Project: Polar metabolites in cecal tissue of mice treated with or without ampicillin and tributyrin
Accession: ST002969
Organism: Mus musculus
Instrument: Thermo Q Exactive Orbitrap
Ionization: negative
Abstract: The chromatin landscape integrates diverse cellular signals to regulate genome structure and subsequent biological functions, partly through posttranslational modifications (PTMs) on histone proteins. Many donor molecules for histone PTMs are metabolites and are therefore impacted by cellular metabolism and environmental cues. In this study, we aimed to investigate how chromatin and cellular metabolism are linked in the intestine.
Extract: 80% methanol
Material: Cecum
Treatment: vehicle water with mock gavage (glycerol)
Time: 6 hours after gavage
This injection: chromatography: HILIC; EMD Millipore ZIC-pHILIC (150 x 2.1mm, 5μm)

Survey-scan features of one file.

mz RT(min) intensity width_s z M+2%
329.233 4.81 4.3e5 9 1 -
540.331 4.81 2.8e7 9 1 5
556.326 4.81 1.2e7 9 1 6
564.331 4.81 3.3e6 11 1 -
566.347 4.81 2.8e6 9 1 -
471.312 4.81 2.7e6 11 1 -
457.333 4.81 1.9e6 11 1 5
580.326 4.81 1.6e6 11 1 -
512.269 4.81 6.9e5 11 1 -
494.326 4.81 6.0e5 9 1 9
554.346 4.81 5.4e5 11 1 -
501.322 4.81 4.7e5 11 1 -
538.315 4.81 4.3e5 9 1 -
149.061 4.84 7.1e6 7 1 -
248.080 4.84 3.9e6 9 2 -
237.124 4.84 1.8e6 7 1 -
171.012 4.84 1.7e6 7 1 16
183.066 4.84 1.5e6 7 1 -
129.019 4.84 1.5e6 9 1 -
219.015 4.84 1.2e6 7 1 -
242.176 4.84 9.4e5 9 1 -
145.087 4.84 7.5e5 7 - -
311.223 4.84 6.4e5 7 1 -
131.071 4.84 6.4e5 9 - -
187.061 4.84 6.2e5 7 - -
164.035 4.84 6.1e5 7 - -
255.088 4.84 6.0e5 7 2 -
171.103 4.84 5.6e5 11 1 -
405.265 4.84 4.7e5 9 1 -
216.070 4.84 4.3e5 7 1 -
115.040 4.84 4.1e5 16 - -
500.279 4.84 1.3e7 7 1 -
514.284 4.84 1.3e7 9 1 3
478.294 4.84 7.4e6 9 1 -
480.310 4.84 7.3e6 9 1 4
524.278 4.84 3.8e6 7 1 -
464.315 4.84 3.0e6 9 1 -
476.279 4.84 2.3e6 9 1 -
498.263 4.84 1.9e6 9 1 -
462.299 4.84 1.9e6 7 1 -
487.307 4.84 1.8e6 9 1 -
451.270 4.84 1.7e6 7 - -
497.168 4.84 9.8e5 9 1 -
528.310 4.84 8.0e5 9 1 -
526.294 4.84 7.4e5 9 1 -
502.294 4.84 5.1e5 7 - -
479.149 4.84 4.5e5 7 1 -
391.285 4.87 4.8e6 7 1 4
437.291 4.87 5.3e5 7 - -
99.009 4.87 4.2e5 9 - -
189.113 4.87 4.1e5 7 - -
452.278 4.87 5.4e6 9 1 -
449.327 4.87 5.9e5 11 1 -
473.328 4.87 5.8e5 13 1 -
438.296 4.87 5.8e5 7 1 -
760.514 4.87 5.1e5 35 1 -
450.263 4.87 4.5e5 9 - -
134.047 4.90 8.2e5 13 1 -
788.545 4.90 7.2e6 40 1 -
786.530 4.90 2.5e6 38 - -
101.061 4.93 1.0e7 14 1 -
60.009 4.93 1.6e6 66 - -
125.036 4.96 9.0e5 13 1 -
107.036 5.36 1.2e6 17 1 -
395.007 5.45 1.9e6 24 1 97
399.001 5.45 6.1e5 24 1 9
458.003 5.46 1.2e6 24 1 90
441.013 5.49 4.3e6 24 1 94
445.007 5.49 1.4e6 24 1 10
793.020 5.49 5.8e5 17 1 83
619.289 5.64 5.6e5 26 1 -
525.000 5.67 1.8e6 24 1 13
599.321 5.67 1.0e6 26 1 -
597.305 5.67 5.3e5 22 1 -
65.014 5.70 5.3e5 7 - -
521.006 5.70 5.5e6 24 1 102
595.289 5.73 5.4e5 20 1 -
524.300 5.80 1.3e6 26 1 5
522.284 5.80 4.0e5 22 1 -
485.328 5.83 1.3e6 22 1 5
571.289 5.83 6.9e5 17 1 6
106.041 5.85 1.0e7 13 1 1
107.036 5.85 1.6e6 13 1 -
132.057 5.85 6.5e5 13 1 -
145.052 5.85 5.8e5 13 1 -
92.026 5.85 4.8e5 13 - -
91.030 5.85 4.7e5 13 - -
133.052 5.85 4.1e5 7 - -
124.991 5.88 5.4e6 26 1 -
514.285 5.89 6.4e6 18 1 4
131.071 5.91 7.0e5 24 1 -
219.015 6.01 4.0e5 249 - -
111.020 6.04 1.6e7 17 1 1
87.045 6.07 1.9e7 15 1 -
106.041 6.10 9.6e6 24 1 1
107.036 6.10 1.7e6 11 1 -
132.057 6.10 7.0e5 15 1 -
145.052 6.10 6.0e5 30 1 -
91.030 6.10 5.7e5 26 - -
91.055 6.13 7.9e5 20 - -
